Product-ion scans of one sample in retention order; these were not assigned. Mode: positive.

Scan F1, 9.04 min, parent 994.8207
major: 994.8073
minor: 253.0875; 308.2975; 310.3003; 310.3119; 587.5396; 659.1995; 800.5092; 801.0902; 876.7289; 878.0855; 909.7484; 911.5031; 911.5414; 923.5310; 934.5322; 934.5688; 934.6769; 936.7274; 936.7820; 950.7247; 959.7649

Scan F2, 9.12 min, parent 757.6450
major: 757.6375
minor: 59.0622; 184.0723; 483.3430; 484.3365; 498.3850; 524.4725; 550.4849; 550.5090; 552.5170; 563.4088; 613.8896; 672.6134; 675.5410; 675.6468; 675.6873; 697.5038; 699.5163; 722.5944; 739.6176; 755.2014; 755.2325

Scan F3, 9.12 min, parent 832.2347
major: 832.2346
minor: 184.0732; 207.0312; 221.0845; 281.0511; 295.1015; 299.0570; 341.0182; 355.0682; 415.0245; 415.0455; 429.0868; 503.1080; 577.1285; 599.5015; 600.4980; 601.5106; 649.5104; 772.6172; 773.5038; 815.2070; 815.6784

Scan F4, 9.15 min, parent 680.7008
major: 369.3508; 607.3908; 663.4515; 680.6968
minor: 59.0634; 367.3336; 495.2632; 551.3243; 621.0342; 645.5536; 645.5836

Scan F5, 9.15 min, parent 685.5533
major: 411.3451; 412.3472; 440.3813; 523.4726; 524.4734
minor: 439.3770; 467.4095; 468.4126

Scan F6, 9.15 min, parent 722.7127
major: 369.3517; 722.7065
minor: 59.0629; 423.3518; 425.3627; 449.3616; 451.3829; 463.3771; 465.3912; 561.4877; 575.5011; 623.6548; 646.6550; 671.5790

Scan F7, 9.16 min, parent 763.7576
major: 646.6455; 664.6577
minor: 59.0635; 184.0740; 264.2671; 465.3877; 602.5127; 628.6342; 763.7624

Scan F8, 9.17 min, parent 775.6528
major: 775.6489
minor: 59.0631; 184.0740; 389.1745; 429.0910; 445.1929; 445.2099; 581.5682; 634.5444; 676.6853; 690.5616; 690.5873; 715.4032; 715.4620; 716.4552; 757.7510; 765.5858

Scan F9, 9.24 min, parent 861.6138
major: 195.0360; 564.4641; 576.5059; 587.4594; 844.6937
minor: 397.3792; 398.3822; 562.4474; 563.4691; 566.4838; 573.4965; 574.4946; 575.4872; 588.4631; 588.4845; 589.4904; 590.4756; 622.4837; 667.5836; 721.5060; 801.4459; 801.5535

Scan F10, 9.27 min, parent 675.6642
major: 360.3503; 640.6227
minor: 638.5773; 641.6915; 642.0643; 642.2823; 642.4783; 642.6699; 658.6350; 675.6603

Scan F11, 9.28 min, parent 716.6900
major: 59.0630; 716.6887

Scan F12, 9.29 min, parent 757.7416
major: 100.1129; 757.7408
minor: 83.0873; 337.2409; 338.2414; 696.5972; 697.5828

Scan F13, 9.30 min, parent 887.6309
major: 195.0358; 588.4672; 590.4880; 614.4827; 870.7274
minor: 116.9690; 549.4865; 550.4876; 575.5040; 576.5052; 587.4641; 589.4822; 591.4962; 592.4935; 592.5228; 599.5060; 600.5103; 601.5285; 602.5273; 613.4749; 616.5073; 852.7041

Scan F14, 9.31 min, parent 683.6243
major: 370.3539; 683.6277
minor: 367.3352; 368.3411; 369.3500; 648.5767; 666.5858; 680.6168

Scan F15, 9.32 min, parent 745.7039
major: 88.0765; 745.6984
minor: 439.3758; 463.3621; 463.3870; 575.4998

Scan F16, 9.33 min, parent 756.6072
major: 696.5803; 756.6041
minor: 337.2401; 355.2554; 397.2948; 416.3085; 714.5941

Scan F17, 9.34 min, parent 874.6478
major: 217.0181; 680.6182; 874.6525
minor: 577.5038; 601.5159

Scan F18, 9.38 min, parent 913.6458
major: 195.0354; 576.5043; 592.4986; 896.7370
minor: 116.9686; 575.5001; 589.4738; 590.4827; 591.4955; 600.5095; 602.5219; 613.4790; 614.4852; 615.4960; 616.4969; 625.5152; 626.5170; 639.4965; 640.5010; 642.5101; 878.7250

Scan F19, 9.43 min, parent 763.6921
major: 464.3805; 465.3894; 466.3942; 602.5203
minor: 439.3787; 440.3818; 463.3769; 467.4075; 468.4117; 489.3933; 490.3954; 492.4130; 518.4247; 546.4559; 548.4731; 574.4904; 575.5020; 576.5053; 601.5168; 746.6343

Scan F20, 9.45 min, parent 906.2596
major: 906.2513
minor: 59.0617; 184.0754; 207.0314; 221.0835; 267.0016; 281.0491; 341.0220; 355.0669; 429.0902; 429.1274; 503.1094; 870.7432; 889.2125; 889.7075; 903.3644

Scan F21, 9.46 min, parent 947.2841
major: 947.2808
minor: 59.0634; 100.1134; 253.0842; 753.6430; 862.5991; 887.5932; 889.6372

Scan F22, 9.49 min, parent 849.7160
major: 549.4712; 552.5359; 575.4825; 767.6165; 817.6299; 832.7100
minor: 59.0605; 184.9850; 195.0353; 552.4944; 569.5137; 576.5120; 577.5427; 578.5123; 607.7595; 685.5275; 685.5521; 687.5724; 721.4982; 767.6577; 789.4731; 789.5980

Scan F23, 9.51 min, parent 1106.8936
major: 369.3500; 703.5149; 1106.8868
minor: 403.2436; 421.2544; 718.6238; 870.7018; 912.6260; 912.7368; 1071.8527; 1071.8883; 1089.8740

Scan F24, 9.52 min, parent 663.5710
major: 295.2246; 369.3511; 663.5620
minor: 277.2166; 495.2672

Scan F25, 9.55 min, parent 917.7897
major: 195.0360
minor: 116.9670; 196.0376; 197.0395; 578.5164; 598.4884; 599.4992; 601.5098; 602.5190; 602.5404; 617.5118; 618.5087; 618.5453; 619.5356; 620.5350; 623.5037; 822.4721; 835.6343; 852.5333; 857.5386; 882.7608; 900.7600

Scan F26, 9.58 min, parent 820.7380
major: 820.7294
minor: 83.0869; 100.1130; 803.7647; 818.0025

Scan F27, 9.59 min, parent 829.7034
major: 829.6960
minor: 59.0624; 184.0737; 195.0345; 441.9830; 532.4382; 534.4370; 618.0151; 646.5060; 744.6184; 744.6622; 769.6331; 770.4998; 811.7589; 812.0071; 812.0479; 812.7077; 820.6703; 827.0196

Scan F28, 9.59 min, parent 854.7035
major: 854.6922
minor: 59.0631; 134.0806; 184.0753; 509.4604; 521.4658; 535.4672; 557.4562; 563.5079; 581.4796; 599.5059; 769.6282; 772.6000; 772.6516; 794.5872; 810.6464; 819.7016; 837.5453; 837.6613; 837.7082; 837.7429; 852.0295

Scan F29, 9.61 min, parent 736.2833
major: 439.3818; 463.3755; 575.5040; 701.5587; 701.6072
minor: 184.0791; 431.2664; 437.3696; 463.3912; 575.4714; 683.5365; 718.5928

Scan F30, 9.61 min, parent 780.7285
major: 59.0630
minor: 60.0666; 475.3317; 551.4987; 575.4938; 597.4891; 721.4722; 745.6231; 763.6329

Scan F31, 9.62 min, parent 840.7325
major: 543.4396; 545.4542; 547.4701; 569.4553; 595.4706; 597.4844; 823.6768
minor: 241.1952; 243.2105; 259.2054; 261.2210; 285.2422; 311.2575; 337.2722; 519.4376; 541.4242; 571.4714; 573.4840; 599.5017; 623.5025; 805.6687; 838.0007

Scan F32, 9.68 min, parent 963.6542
major: 769.6260; 963.6631
minor: 59.0634; 217.0183

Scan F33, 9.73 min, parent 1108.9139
major: 369.3512; 705.5308; 1108.9001
minor: 265.2563; 397.3868; 423.2695; 679.5032; 871.7141; 872.6760; 1025.5635; 1050.9207; 1073.8754; 1091.8928; 1091.9341

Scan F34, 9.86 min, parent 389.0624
major: 116.9686; 195.0363
minor: 134.9782; 371.0554; 389.0660

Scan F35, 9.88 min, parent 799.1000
major: 217.0182; 411.0466; 605.0719
minor: 799.1032

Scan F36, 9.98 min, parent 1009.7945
major: 949.6816; 1009.7877
minor: 59.0632; 195.0370; 623.5073; 798.0375; 815.6743; 851.6794; 851.7296; 905.6292; 924.6968; 924.7407; 927.7012; 927.7441; 949.6295; 949.7549; 950.6879; 951.7147

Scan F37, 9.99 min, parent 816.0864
major: 184.0745; 516.5152; 543.4413; 577.5191; 622.0424; 758.5681; 798.0740
minor: 124.9997; 250.2473; 250.2585; 339.2989; 428.0015; 517.4401; 521.4601; 571.4631; 577.5493; 604.0165; 604.0607; 797.6500; 798.7578; 798.7804; 799.6761

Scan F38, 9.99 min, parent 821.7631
major: 521.4461; 522.4553; 523.4633; 524.4675; 525.4751; 546.4607; 547.4623; 548.4675; 549.4781; 550.4849; 575.4935; 576.4987; 577.5117; 578.5098; 604.5300; 804.7034
minor: 520.4456; 526.4799; 551.4945; 574.4900; 602.5221; 603.5226

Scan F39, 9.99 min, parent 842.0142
major: 495.4288; 521.4487; 523.4775; 547.4545; 549.4781; 569.4521; 575.4989; 577.5215; 597.4927; 603.5332; 825.7069
minor: 233.1885; 341.3023; 543.4631; 545.4601; 573.4930; 574.4754; 576.4960; 599.5041; 806.7037; 824.6502; 824.6894

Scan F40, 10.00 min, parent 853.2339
major: 548.7724; 849.6857; 853.2222
minor: 547.4783; 547.7534; 549.7795; 550.7853; 569.4523; 571.4586; 575.5002; 599.4814; 599.5123; 612.8846; 613.8897; 614.9041

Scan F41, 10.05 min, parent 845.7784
major: 546.4575; 547.4689; 548.4716; 549.4838; 550.4867; 571.4693; 572.4724; 573.4846; 574.4871; 599.4999; 600.5029; 828.7096
minor: 243.2109; 261.2214; 262.2252; 545.4542; 575.5005; 576.5036; 601.5156; 602.5184; 810.7008; 843.0240

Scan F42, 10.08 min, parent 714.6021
major: 369.3495; 714.5960
minor: 367.3357; 385.3494

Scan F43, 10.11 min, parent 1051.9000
major: 1051.9087
minor: 184.0734; 195.0362; 196.0401; 237.0851; 264.2674; 339.2908; 573.5009; 575.5019; 599.5017; 601.5185; 615.6215; 621.4864; 623.5016; 625.5212; 647.5045; 649.5176; 683.4683; 687.4713; 903.7195; 1016.8386; 1033.9097

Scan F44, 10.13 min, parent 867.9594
major: 550.4886; 564.7971; 565.8074; 578.5220; 579.5265; 580.5305; 606.5460; 809.5922; 837.7016; 850.7459
minor: 88.0767; 551.5024; 552.4993; 553.5185; 563.7742; 563.8027; 567.4932; 577.5126; 578.4991; 578.5522; 623.4997; 832.7098

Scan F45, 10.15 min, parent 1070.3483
major: 876.7069; 1070.3408
minor: 221.0850; 295.1043; 369.1213; 875.7029

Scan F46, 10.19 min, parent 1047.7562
major: 195.0364; 853.7092; 1047.7455
minor: 116.9674; 852.7108

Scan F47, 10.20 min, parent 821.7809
major: 521.4537; 522.4576; 523.4692; 524.4718; 547.4694; 548.4721; 549.4849; 550.4884; 575.5003; 576.5032; 578.5195
minor: 577.5165; 603.5310; 604.5358; 804.7128; 819.1038

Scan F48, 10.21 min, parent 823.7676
major: 522.4581; 523.4621; 524.4709; 525.4775; 526.4799; 548.4717; 549.4799; 550.4822; 551.4939; 552.4944; 576.5037; 577.5081; 578.5128
minor: 521.4545; 547.4697; 575.5010; 579.5236; 580.5280; 605.5419; 606.5422; 806.7192

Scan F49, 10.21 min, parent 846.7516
major: 547.4667; 549.4823; 573.4818; 575.4969; 601.5127; 829.7221; 846.7447
minor: 237.2217; 245.2266; 263.2371; 265.2526; 311.2579; 313.2739; 339.2886; 551.0205; 577.5130; 603.5280; 811.7131; 844.0365

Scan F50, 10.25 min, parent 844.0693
major: 544.5339; 544.5566; 545.4379; 546.5702; 547.4750; 549.4778; 571.4818; 573.5073; 577.5002; 599.4901; 786.5882; 826.7356; 826.7924
minor: 313.2710; 524.4775; 544.5945; 546.4454; 575.5128; 599.5191; 826.8309; 827.6911; 827.7047

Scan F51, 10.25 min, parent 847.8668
major: 547.4681; 548.4716; 549.4832; 550.4853; 551.4995; 552.5035; 573.4835; 574.4858; 575.4984; 576.5012; 601.5148; 602.5179; 830.7255
minor: 263.2370; 313.2734; 314.2765; 524.4720; 577.5162; 578.5186; 604.5334; 812.7163; 845.0322

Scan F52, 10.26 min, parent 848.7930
major: 548.4725; 549.4791; 550.4879; 551.4919; 552.5025; 553.5071; 574.4876; 575.4927; 576.5034; 577.5061; 602.5195; 603.5224; 831.7305
minor: 313.2715; 547.4700; 573.4845; 578.5166; 579.5206; 601.5135; 605.5342; 813.7184; 846.0280

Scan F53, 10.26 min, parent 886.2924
major: 581.8337; 613.8868; 886.2887
minor: 563.4994; 564.5035; 565.5054; 575.4993; 576.5038; 580.8233; 582.8387; 586.4895; 587.5020; 588.5002; 589.5088; 590.5222; 591.5228; 612.5041; 867.8258; 868.7451; 868.8365; 869.7444; 877.7167

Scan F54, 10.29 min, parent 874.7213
major: 574.4902; 575.4961; 576.5038; 577.5077; 578.5198; 579.5228; 599.5017; 600.5046; 601.5078; 603.5237; 857.7466
minor: 261.2220; 262.2257; 263.2361; 313.2738; 314.2780; 339.2884; 340.2940; 573.4862; 602.5214; 839.7372; 871.9686

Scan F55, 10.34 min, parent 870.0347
major: 572.5752; 575.4988; 587.5050
minor: 250.2518; 265.2749; 524.4743; 549.4783; 570.5585; 573.4642; 573.4926; 574.5061; 574.5914; 597.4884; 599.4825; 599.5193; 601.5050; 624.5111; 811.6024; 839.6900; 852.6937; 852.8136; 853.7209

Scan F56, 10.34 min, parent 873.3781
major: 573.4851; 574.4884; 575.5003; 576.5033; 577.5153; 578.5185; 599.5001; 600.5039; 856.7418
minor: 243.2111; 261.2214; 313.2738; 339.2892; 549.4848; 550.4888; 551.5008; 552.5042; 601.5159; 602.5186; 838.7311; 855.7401; 870.9635

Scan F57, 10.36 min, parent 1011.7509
major: 195.0365; 853.7236; 929.7502
minor: 849.7502; 849.7836; 877.7372; 953.7206; 953.7568

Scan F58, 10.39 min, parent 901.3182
major: 577.5147; 578.5211; 579.5251; 580.5270; 600.5057; 601.5089; 626.5199; 627.5251; 883.7638; 884.7653; 901.3152
minor: 288.2420; 576.5053; 596.8546; 597.8644; 599.4980; 602.5201; 603.5272; 604.5323; 605.5436; 612.8870; 628.5259

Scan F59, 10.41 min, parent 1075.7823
major: 195.0362; 1075.7787
minor: 116.9689; 881.7468

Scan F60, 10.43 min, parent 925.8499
major: 578.5213; 603.5328; 604.5358; 625.5173; 626.5207; 652.5360; 908.7742
minor: 287.2381; 313.2581; 339.2904; 340.2928; 575.4998; 576.5060; 577.5184; 601.5187; 602.5208; 624.5070; 627.5354; 628.5377; 651.5327; 890.7659; 922.8317

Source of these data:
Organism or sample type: Homo sapiens
Study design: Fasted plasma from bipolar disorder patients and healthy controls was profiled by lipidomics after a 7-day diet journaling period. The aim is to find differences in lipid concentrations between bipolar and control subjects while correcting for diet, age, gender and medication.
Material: fasted plasma
Clinical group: bipolar disorder (type I)
Method: positive mode QTOF
Study: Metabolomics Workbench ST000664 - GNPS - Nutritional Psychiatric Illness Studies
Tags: Metabolomics Workbench, ST000664, MS analysis
Repository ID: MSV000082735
